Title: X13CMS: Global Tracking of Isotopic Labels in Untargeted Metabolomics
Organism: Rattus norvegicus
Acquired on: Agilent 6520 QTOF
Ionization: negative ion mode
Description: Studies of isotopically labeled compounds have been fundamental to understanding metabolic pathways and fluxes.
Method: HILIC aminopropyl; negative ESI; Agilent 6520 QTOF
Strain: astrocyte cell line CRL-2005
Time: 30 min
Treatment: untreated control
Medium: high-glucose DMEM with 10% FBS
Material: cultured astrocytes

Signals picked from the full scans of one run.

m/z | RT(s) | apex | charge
433.313 | 102 | 2.1e4 | 1
115.039 | 102 | 1.9e4 | -
449.170 | 102 | 1.6e4 | 1
288.065 | 102 | 1.3e4 | -
162.055 | 103 | 4.2e4 | -
128.071 | 103 | 2.1e4 | -
385.175 | 104 | 1.0e5 | 1
445.194 | 104 | 3.9e4 | 1
355.164 | 104 | 2.9e4 | 1
421.155 | 104 | 1.5e4 | -
429.188 | 105 | 1.0e5 | 1
149.059 | 105 | 6.2e4 | 1
289.101 | 105 | 3.5e4 | 1
489.208 | 105 | 1.7e4 | 1
233.044 | 107 | 1.9e5 | -
173.023 | 107 | 1.4e5 | 1
165.040 | 107 | 2.2e4 | -
219.029 | 107 | 1.6e4 | -
126.995 | 108 | 1.9e4 | -
227.109 | 108 | 1.5e4 | -
870.577 | 108 | 1.2e4 | 1
868.565 | 109 | 1.3e4 | 1
146.024 | 110 | 3.9e5 | 1
846.577 | 110 | 2.3e4 | 1
209.117 | 110 | 2.3e4 | -
249.167 | 110 | 2.0e4 | -
117.048 | 110 | 1.5e4 | -
844.572 | 110 | 1.2e4 | 1
251.127 | 111 | 6.3e4 | 1
820.560 | 111 | 5.4e4 | 1
818.554 | 111 | 3.9e4 | 1
214.179 | 111 | 2.9e4 | -
144.045 | 111 | 1.8e4 | -
792.530 | 112 | 6.4e4 | 1
145.122 | 112 | 3.5e4 | -
790.532 | 112 | 2.2e4 | 1
191.127 | 112 | 2.2e4 | -
178.086 | 112 | 1.0e5 | -
417.153 | 112 | 2.1e4 | -
149.000 | 112 | 2.0e4 | -
75.045 | 112 | 1.7e4 | -
190.143 | 112 | 1.7e4 | -
232.117 | 112 | 1.5e4 | -
556.320 | 113 | 5.0e5 | 1
297.132 | 113 | 2.7e5 | 1
584.349 | 113 | 1.7e5 | 1
582.338 | 113 | 1.5e5 | 1
554.321 | 113 | 9.4e4 | -
226.179 | 113 | 6.2e4 | -
604.321 | 113 | 5.2e4 | 1
580.335 | 113 | 3.6e4 | 1
590.308 | 113 | 2.9e4 | 1
357.152 | 113 | 2.3e4 | 1
606.334 | 113 | 1.9e4 | -
542.319 | 113 | 1.9e4 | 1
628.323 | 113 | 1.8e4 | -
570.337 | 113 | 1.8e4 | -
435.250 | 113 | 1.6e4 | -
630.335 | 113 | 1.5e4 | -
568.342 | 113 | 1.4e4 | -
761.536 | 113 | 1.3e4 | -
540.323 | 113 | 1.3e4 | -
764.519 | 113 | 1.2e4 | 1
528.283 | 114 | 2.9e4 | 1
451.324 | 114 | 2.2e4 | 1
766.526 | 114 | 1.5e4 | -
534.303 | 114 | 1.4e4 | 1
748.515 | 114 | 1.2e4 | 1
325.182 | 114 | 1.2e4 | 1
281.246 | 117 | 2.6e4 | 1
73.030 | 118 | 1.8e4 | -
253.215 | 118 | 1.4e4 | -
514.320 | 119 | 1.5e4 | -
91.023 | 120 | 2.1e4 | -
338.241 | 122 | 1.6e4 | -
225.159 | 123 | 2.0e4 | -
473.274 | 124 | 1.8e4 | -
388.151 | 125 | 2.9e4 | -
154.946 | 126 | 1.6e4 | -
172.956 | 127 | 9.8e4 | -
478.287 | 128 | 1.8e4 | 1
176.051 | 129 | 2.2e4 | -
351.217 | 129 | 1.4e4 | -
500.273 | 131 | 1.3e4 | 1
121.040 | 134 | 3.7e5 | 1
41.999 | 134 | 2.4e4 | -
133.085 | 134 | 1.6e4 | -
134.046 | 148 | 3.8e4 | -
125.034 | 151 | 4.5e4 | 1
293.176 | 152 | 3.4e4 | 1
241.080 | 153 | 2.0e4 | -
165.076 | 157 | 1.9e4 | -
309.171 | 158 | 1.4e4 | -
339.196 | 158 | 9.4e4 | 1
103.016 | 159 | 1.3e4 | -
140.985 | 160 | 3.5e4 | -
44.999 | 161 | 1.8e5 | -
403.302 | 161 | 9.0e4 | 1
281.105 | 161 | 3.3e4 | 1
271.083 | 161 | 2.7e4 | 1
257.068 | 161 | 2.0e4 | 1
375.271 | 161 | 1.6e4 | 1
325.181 | 167 | 8.4e4 | 1
155.000 | 169 | 9.2e4 | -
265.145 | 170 | 5.3e4 | -
417.318 | 172 | 1.9e5 | 1
389.286 | 172 | 3.4e4 | 1
263.093 | 180 | 1.6e4 | -
91.040 | 183 | 2.5e4 | -
311.165 | 184 | 8.5e4 | 1
167.064 | 185 | 2.9e4 | -
227.081 | 185 | 2.6e4 | -
111.019 | 186 | 1.4e5 | -
245.077 | 194 | 1.9e4 | -
249.045 | 194 | 1.4e4 | -
285.098 | 198 | 2.2e4 | -
297.149 | 199 | 3.2e4 | 1
59.015 | 200 | 9.3e5 | 1
141.016 | 200 | 2.6e4 | 1
213.069 | 201 | 2.7e4 | -
151.060 | 202 | 6.9e4 | -
113.052 | 209 | 2.0e4 | -
149.046 | 211 | 2.5e4 | -
112.051 | 213 | 3.3e5 | -
285.267 | 237 | 2.8e4 | -
229.052 | 238 | 1.3e4 | 1
379.248 | 239 | 2.0e4 | -
283.262 | 240 | 1.1e6 | 1
405.317 | 241 | 2.2e4 | -
253.090 | 243 | 3.4e4 | -
199.090 | 243 | 2.6e4 | -
259.110 | 245 | 4.5e4 | -
306.055 | 247 | 1.4e4 | -
279.037 | 247 | 1.2e4 | 1
193.063 | 248 | 2.7e4 | -
263.094 | 250 | 1.9e4 | -
281.246 | 252 | 1.1e5 | 1
187.005 | 255 | 1.2e5 | 1
269.245 | 257 | 2.4e4 | -
303.085 | 257 | 1.5e4 | -
243.060 | 261 | 3.8e4 | 1
93.010 | 261 | 1.9e4 | -
121.050 | 262 | 1.9e5 | 1
181.070 | 263 | 2.1e5 | 1
279.230 | 266 | 2.3e4 | -
165.075 | 267 | 5.8e4 | 1
377.286 | 267 | 3.2e4 | 1
267.230 | 267 | 1.5e4 | 1
172.988 | 271 | 4.2e4 | 1
255.231 | 277 | 1.9e6 | 1
351.217 | 278 | 3.2e4 | -
193.055 | 279 | 1.6e4 | -
254.218 | 282 | 1.6e4 | -
188.985 | 284 | 3.2e4 | 1
253.215 | 285 | 7.8e4 | -
241.215 | 291 | 3.5e4 | 1
354.049 | 291 | 1.7e4 | -
353.046 | 294 | 7.8e4 | -
153.016 | 296 | 2.9e4 | 1
241.072 | 297 | 1.9e4 | -
435.292 | 298 | 7.1e4 | 1
463.323 | 305 | 5.5e4 | 1
277.017 | 307 | 2.8e4 | 1
217.030 | 309 | 3.2e4 | -
215.031 | 309 | 9.5e4 | -
381.099 | 312 | 1.9e4 | -
227.199 | 316 | 5.5e4 | 1
482.171 | 316 | 2.7e4 | -
627.191 | 316 | 1.8e4 | -
447.130 | 318 | 2.1e4 | 1
57.976 | 328 | 2.1e4 | -
261.057 | 334 | 1.6e4 | -
199.042 | 335 | 3.2e4 | 1
151.060 | 337 | 1.1e5 | -
400.142 | 338 | 1.7e4 | -
211.079 | 339 | 2.3e4 | -
256.057 | 339 | 1.5e4 | -
359.116 | 339 | 1.3e5 | 1
449.163 | 341 | 1.5e4 | -
113.023 | 343 | 1.7e5 | -
143.034 | 346 | 1.4e5 | 1
242.052 | 346 | 5.9e4 | -
283.079 | 346 | 1.3e4 | -
89.024 | 350 | 9.6e5 | -
161.044 | 353 | 2.9e5 | -
71.014 | 354 | 1.8e5 | -
101.024 | 354 | 1.2e5 | -
280.102 | 354 | 1.3e4 | -
131.035 | 355 | 7.2e4 | 1
162.047 | 356 | 2.1e4 | -
87.009 | 357 | 2.6e4 | -
249.030 | 358 | 1.7e4 | -
85.029 | 358 | 1.4e4 | -
179.055 | 359 | 2.5e6 | 1
306.966 | 359 | 1.6e4 | -
125.023 | 359 | 1.3e4 | -
126.904 | 360 | 5.8e4 | -
107.034 | 360 | 3.6e4 | -
361.131 | 361 | 3.4e4 | -
263.016 | 361 | 2.1e4 | -
119.034 | 363 | 2.0e5 | -
239.075 | 363 | 9.1e4 | 1
82.954 | 363 | 7.7e4 | -
199.168 | 363 | 1.3e4 | -
84.951 | 364 | 2.6e4 | -
124.991 | 364 | 2.0e4 | -
220.080 | 365 | 3.1e4 | -
241.089 | 365 | 2.5e4 | -
181.070 | 366 | 8.7e5 | 1
393.138 | 376 | 2.2e4 | -
269.084 | 376 | 1.8e4 | -
367.150 | 377 | 4.5e4 | -
331.113 | 377 | 1.3e4 | -
406.162 | 378 | 1.3e4 | -
221.052 | 381 | 3.0e4 | -
469.343 | 382 | 1.7e4 | -
441.312 | 387 | 2.7e4 | -
79.957 | 388 | 1.3e4 | -
110.975 | 389 | 2.9e5 | -
551.189 | 389 | 1.8e4 | -
297.058 | 390 | 2.0e4 | -
168.065 | 392 | 3.6e5 | 1
150.054 | 393 | 2.0e4 | -
354.147 | 395 | 4.7e4 | -
454.137 | 401 | 1.8e4 | -
157.036 | 403 | 1.2e6 | 1
97.004 | 403 | 2.2e4 | -
343.117 | 404 | 1.1e5 | -
315.079 | 404 | 2.2e4 | -
41.999 | 406 | 3.8e4 | -
114.030 | 406 | 2.9e4 | -
517.084 | 406 | 2.0e4 | -
337.062 | 409 | 7.3e4 | 1
244.089 | 416 | 4.5e4 | -
220.032 | 421 | 1.3e4 | -
244.079 | 422 | 4.6e4 | -
63.993 | 423 | 1.3e4 | -
242.050 | 424 | 1.3e5 | 1
61.989 | 425 | 1.9e6 | -
248.070 | 425 | 1.1e6 | -
247.071 | 425 | 5.4e4 | -
250.074 | 425 | 2.2e4 | -
146.965 | 425 | 1.6e4 | -
129.055 | 430 | 1.2e6 | -
315.147 | 430 | 6.2e5 | -
314.141 | 430 | 2.9e4 | -
343.198 | 430 | 1.6e4 | -
157.121 | 430 | 5.4e4 | -
483.165 | 430 | 1.9e4 | -
209.065 | 435 | 2.3e4 | -
351.030 | 439 | 3.1e4 | -
313.166 | 446 | 2.9e4 | -
310.148 | 446 | 7.6e5 | 1
249.062 | 446 | 3.1e4 | -
316.169 | 447 | 6.8e6 | 1
192.047 | 447 | 6.5e4 | 1
513.150 | 447 | 4.3e4 | 1
132.091 | 447 | 1.7e4 | -
314.161 | 447 | 1.5e4 | -
519.171 | 448 | 4.5e5 | 1
115.039 | 448 | 1.6e5 | 1
301.121 | 448 | 8.0e4 | -
518.168 | 448 | 2.1e4 | -
515.164 | 448 | 1.8e4 | -
289.100 | 448 | 1.5e4 | -
312.163 | 449 | 1.9e5 | -
261.179 | 449 | 1.3e4 | -
130.087 | 450 | 2.6e6 | 1
143.106 | 450 | 1.5e4 | -
283.161 | 451 | 1.8e4 | -
435.188 | 455 | 1.8e4 | -
323.104 | 458 | 3.0e4 | -
277.153 | 459 | 1.8e4 | -
463.236 | 460 | 2.0e4 | -
493.192 | 461 | 3.0e6 | 1
489.185 | 461 | 1.4e5 | 1
183.070 | 461 | 1.7e4 | -
487.172 | 462 | 3.1e5 | 1
492.188 | 462 | 1.4e5 | -
229.133 | 462 | 4.9e4 | 1
233.091 | 462 | 1.3e4 | -
429.251 | 463 | 4.2e4 | -
243.169 | 463 | 3.4e4 | -
307.110 | 477 | 1.7e6 | 1
333.089 | 477 | 5.1e5 | 1
289.100 | 478 | 2.8e4 | -
255.112 | 478 | 2.4e4 | -
498.285 | 482 | 4.8e4 | 1
243.061 | 491 | 6.1e4 | -
117.037 | 494 | 1.8e4 | -
269.084 | 498 | 2.2e4 | -
364.134 | 498 | 1.7e4 | -
104.035 | 499 | 1.2e4 | -
167.065 | 500 | 9.0e5 | -
90.021 | 500 | 6.0e4 | -
329.188 | 500 | 3.2e4 | -
331.114 | 500 | 2.1e4 | -
87.023 | 500 | 1.3e4 | -
275.106 | 500 | 1.3e4 | -
184.072 | 501 | 4.6e5 | -
74.024 | 501 | 3.6e5 | -
371.058 | 501 | 1.3e5 | 1
91.031 | 501 | 4.6e4 | -
122.044 | 501 | 3.3e4 | -
61.021 | 502 | 5.9e5 | -
154.061 | 502 | 1.5e5 | -
185.075 | 503 | 8.7e6 | 1
371.158 | 503 | 1.6e6 | -
365.137 | 503 | 3.4e5 | 1
136.051 | 503 | 1.7e5 | -
110.044 | 503 | 1.2e5 | -
373.161 | 503 | 4.3e4 | -
100.031 | 503 | 2.5e4 | -
278.116 | 503 | 2.2e4 | -
45.027 | 503 | 1.7e4 | -
92.035 | 504 | 1.8e6 | -
123.048 | 504 | 1.0e6 | -
118.041 | 504 | 4.3e5 | -
105.037 | 504 | 3.2e5 | -
246.098 | 504 | 2.6e4 | -
247.099 | 504 | 1.8e4 | -
94.039 | 504 | 1.2e4 | -
149.054 | 505 | 3.6e5 | -
370.154 | 505 | 1.6e5 | -
166.063 | 505 | 4.6e4 | -
231.080 | 506 | 3.3e4 | -
245.096 | 507 | 8.9e5 | -
393.139 | 507 | 4.1e4 | -
244.092 | 510 | 4.4e4 | -
258.981 | 513 | 2.3e4 | -
80.917 | 514 | 1.8e5 | -
260.981 | 514 | 2.4e4 | -
265.001 | 515 | 2.3e5 | -
265.997 | 515 | 1.4e4 | -
266.999 | 516 | 2.3e5 | -
78.919 | 516 | 1.8e5 | -
346.145 | 531 | 2.8e4 | -
349.150 | 537 | 1.7e5 | -
344.133 | 538 | 3.7e5 | 1
350.154 | 539 | 3.5e6 | 1
372.135 | 543 | 2.8e4 | -
332.163 | 555 | 2.0e4 | -
146.081 | 559 | 1.6e4 | -
246.082 | 560 | 1.4e4 | -
164.071 | 561 | 2.4e6 | 1
147.044 | 561 | 4.6e4 | -
261.083 | 567 | 2.3e4 | 1
279.088 | 567 | 1.5e4 | -
376.152 | 568 | 2.7e4 | -
248.075 | 569 | 6.4e4 | -
329.150 | 570 | 1.4e4 | -
211.081 | 571 | 3.4e4 | -
301.150 | 574 | 2.2e4 | -
302.154 | 581 | 4.6e5 | -
303.149 | 582 | 4.1e4 | 1
296.133 | 584 | 4.9e4 | -
139.984 | 588 | 1.5e4 | -
176.039 | 604 | 1.8e4 | -
61.989 | 612 | 6.0e4 | -
334.126 | 617 | 4.0e5 | -
232.052 | 618 | 1.5e4 | -
255.131 | 619 | 2.0e4 | -
378.148 | 620 | 1.0e5 | 1
335.122 | 620 | 4.0e4 | -
336.123 | 620 | 2.6e4 | -
333.119 | 621 | 2.2e4 | -
192.066 | 625 | 3.2e5 | 1
287.102 | 632 | 2.2e4 | -
116.071 | 634 | 1.9e6 | 1
319.075 | 636 | 2.2e4 | -
212.059 | 639 | 2.5e4 | -
158.081 | 640 | 1.5e4 | -
328.108 | 642 | 5.2e4 | -
46.997 | 644 | 3.8e4 | -
121.029 | 646 | 1.2e4 | -
148.043 | 647 | 9.3e5 | -
150.040 | 647 | 4.2e4 | -
160.043 | 651 | 2.2e4 | -
374.116 | 654 | 3.4e4 | 1
244.032 | 654 | 1.4e4 | -
352.133 | 655 | 1.8e4 | -
166.017 | 658 | 4.3e4 | -
389.164 | 662 | 2.0e5 | 1
655.222 | 665 | 1.3e4 | -
383.143 | 667 | 3.9e4 | -
320.159 | 667 | 1.4e4 | -
429.153 | 668 | 6.5e4 | 1
299.070 | 669 | 1.6e4 | -
203.082 | 670 | 7.2e5 | 1
407.170 | 671 | 4.1e4 | 1
342.147 | 676 | 1.8e4 | -
361.104 | 676 | 1.3e4 | -
136.040 | 677 | 1.5e4 | -
135.031 | 679 | 2.2e5 | -
242.175 | 686 | 2.7e4 | 1
124.991 | 690 | 1.4e4 | -
175.042 | 692 | 2.2e4 | -
356.132 | 693 | 2.8e4 | 1
130.062 | 697 | 9.9e4 | -
207.069 | 699 | 2.5e4 | -
